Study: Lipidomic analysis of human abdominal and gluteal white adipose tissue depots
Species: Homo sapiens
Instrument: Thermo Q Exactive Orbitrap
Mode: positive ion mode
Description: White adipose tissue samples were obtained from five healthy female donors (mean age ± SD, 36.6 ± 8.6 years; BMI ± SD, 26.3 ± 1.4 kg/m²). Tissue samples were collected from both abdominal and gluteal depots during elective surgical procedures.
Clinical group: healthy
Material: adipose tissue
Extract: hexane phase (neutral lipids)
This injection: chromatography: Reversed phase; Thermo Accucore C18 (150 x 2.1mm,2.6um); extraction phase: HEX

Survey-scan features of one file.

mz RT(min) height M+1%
382.8381 33.00 1.3e5 -
352.8459 33.00 1.1e5 -
476.8486 33.00 8.1e4 -
637.7384 33.00 5.8e4 -
637.5687 33.00 5.8e4 76
510.7553 33.00 5.3e4 -
544.8360 33.00 5.3e4 -
629.4006 33.00 5.2e4 -
628.8003 33.00 5.0e4 -
538.8790 33.00 5.0e4 -
593.3788 33.00 4.8e4 126
612.8230 33.00 4.5e4 -
752.8737 33.00 4.3e4 -
717.4528 33.00 4.2e4 -
578.7436 33.00 4.0e4 -
502.7898 33.00 3.6e4 -
622.8441 33.00 3.6e4 -
488.7732 33.00 3.4e4 -
446.8286 33.00 3.4e4 -
368.8231 33.05 2.1e5 -
346.8411 33.05 1.0e5 -
420.7843 33.05 8.0e4 -
470.8920 33.05 6.2e4 -
408.8609 33.05 6.1e4 -
699.8419 33.05 5.6e4 -
330.8635 33.05 5.4e4 -
659.5850 33.05 4.8e4 -
378.8407 33.05 4.5e4 -
550.7918 33.05 4.1e4 -
673.8269 33.05 3.9e4 -
634.7573 33.05 3.9e4 -
562.7166 33.05 3.8e4 -
726.2582 33.05 3.6e4 -
356.2897 33.05 3.4e4 -
267.1597 33.05 3.3e4 -
329.2523 33.05 3.3e4 -
384.7971 33.05 3.2e4 -
453.8014 33.05 3.2e4 -
334.9155 33.10 1.0e5 -
402.9034 33.10 1.0e5 -
498.7820 33.10 6.2e4 -
735.2637 33.10 4.8e4 -
622.7291 33.10 4.8e4 -
482.8051 33.10 4.7e4 -
540.7348 33.10 4.0e4 -
414.8171 33.10 3.7e4 -
341.8621 33.10 3.4e4 -
398.8026 33.14 6.9e4 -
566.7696 33.14 5.5e4 -
673.6268 33.14 5.3e4 -
630.5671 33.14 4.8e4 -
647.2109 33.14 4.3e4 -
381.8993 33.14 4.0e4 -
743.8688 33.14 3.8e4 -
310.8529 33.14 3.4e4 -
601.0503 33.19 5.6e4 -
615.8929 33.19 4.7e4 -
606.8054 33.19 4.6e4 -
579.0370 33.19 4.4e4 -
417.8479 33.19 3.9e4 -
369.2643 33.19 3.3e4 -
316.9291 33.19 3.2e4 -
653.5562 33.19 3.1e4 -
436.8797 33.19 3.1e4 -
264.9672 33.19 3.1e4 -
628.7397 33.19 2.9e4 -
430.7938 33.23 1.1e5 -
300.0248 33.23 8.3e4 -
630.4011 33.23 6.4e4 -
326.9858 33.23 5.8e4 -
338.9118 33.23 5.2e4 -
637.4049 33.23 3.7e4 -
652.5816 33.23 3.6e4 -
681.4853 33.23 3.2e4 -
266.9280 33.23 3.1e4 -
740.6047 33.23 3.1e4 -
793.7133 33.23 2.8e4 -
371.8656 33.23 2.8e4 -
463.8907 33.23 2.7e4 -
279.0329 33.28 5.0e4 -
532.8623 33.28 4.5e4 -
313.9112 33.28 4.3e4 -
357.9557 33.28 4.3e4 -
284.9387 33.28 3.8e4 -
770.4849 33.28 3.5e4 -
376.8212 33.28 3.4e4 -
690.7709 33.28 3.2e4 -
379.9375 33.28 2.7e4 -
530.8885 33.28 2.6e4 -
403.8328 33.33 5.5e4 -
280.9938 33.33 4.1e4 -
338.9245 33.33 3.2e4 -
316.2126 33.33 2.9e4 -
464.8743 33.37 7.7e4 -
652.2468 33.37 5.2e4 -
348.9199 33.37 4.7e4 -
260.0019 33.37 3.7e4 -
251.1649 33.37 2.7e4 -
340.2848 33.37 2.7e4 -
370.9154 33.41 4.1e4 -
376.8718 33.41 3.9e4 -
700.0423 33.41 3.6e4 -
867.7842 33.41 2.7e4 -
644.9093 33.46 4.5e4 -
546.8659 33.46 4.2e4 -
456.9441 33.46 4.0e4 -
738.6618 33.46 3.2e4 -
307.9547 33.51 5.6e4 -
752.6751 33.51 5.4e4 -
315.9086 33.51 3.9e4 -
436.9294 33.51 3.6e4 -
684.7535 33.51 3.4e4 -
335.0332 33.51 3.1e4 -
600.7872 33.51 2.8e4 -
645.0762 33.55 6.4e4 -
292.9427 33.55 6.0e4 -
459.8475 33.55 3.7e4 -
781.6759 33.55 2.9e4 -
920.8268 33.55 2.9e4 -
253.1440 33.55 2.9e4 -
726.5892 33.55 2.8e4 -
292.9863 33.60 3.7e4 -
440.3187 33.60 3.2e4 -
834.7562 33.60 3.1e4 -
356.2896 33.60 3.1e4 -
445.9607 33.64 4.7e4 -
616.7666 33.64 4.0e4 -
347.8993 33.64 3.8e4 -
527.8344 33.64 3.6e4 -
325.9174 33.64 3.2e4 -
737.6144 33.64 2.6e4 -
432.3331 33.64 2.6e4 -
863.7547 33.69 3.3e4 -
479.2627 33.69 2.7e4 -
776.6419 33.69 2.7e4 -
615.3914 33.73 3.7e4 -
351.8964 33.73 3.1e4 -
542.8234 33.78 4.0e4 -
486.8084 33.78 3.9e4 -
808.7413 33.78 3.8e4 -
540.9092 33.78 3.5e4 -
667.0900 33.78 3.4e4 -
470.8224 33.78 3.0e4 -
810.7547 33.78 2.9e4 -
678.7976 33.82 3.7e4 -
496.8238 33.82 3.1e4 -
519.9045 33.82 2.8e4 -
303.9395 33.82 2.5e4 -
664.4579 33.91 3.0e4 -
726.4584 33.96 3.2e4 -
284.2226 33.96 2.8e4 -
414.8071 33.96 2.7e4 -
317.9061 33.96 2.6e4 -
571.7866 34.00 2.9e4 -
331.0027 34.00 2.6e4 -
346.0101 34.00 2.4e4 -
316.2125 34.09 3.0e4 -
272.1862 34.13 3.2e4 -
755.6597 34.13 2.9e4 -
388.3064 34.13 2.8e4 -
684.8132 34.13 2.7e4 -
314.2777 34.13 2.6e4 -
637.5703 34.18 4.9e4 -
263.1647 34.22 3.5e4 -
396.3677 34.22 3.0e4 -
508.3698 34.27 3.3e4 -
300.2539 34.31 3.0e4 -
867.7842 34.31 2.9e4 -
354.8858 34.31 2.7e4 -
259.1330 34.36 2.9e4 -
575.5042 34.36 2.6e4 -
413.2670 34.40 3.4e4 -
314.1474 34.40 3.0e4 -
448.3644 34.40 2.6e4 -
251.1647 34.45 2.9e4 -
304.1550 34.45 2.7e4 -
645.4167 34.45 2.5e4 -
295.1909 34.45 2.4e4 -
696.4399 34.49 3.1e4 -
659.7515 34.53 4.4e4 -
557.3684 34.53 2.9e4 -
793.7123 34.53 2.7e4 -
752.6745 34.58 3.4e4 -
418.3048 34.63 3.1e4 -
331.0027 34.67 2.9e4 -
370.9154 34.81 2.8e4 -
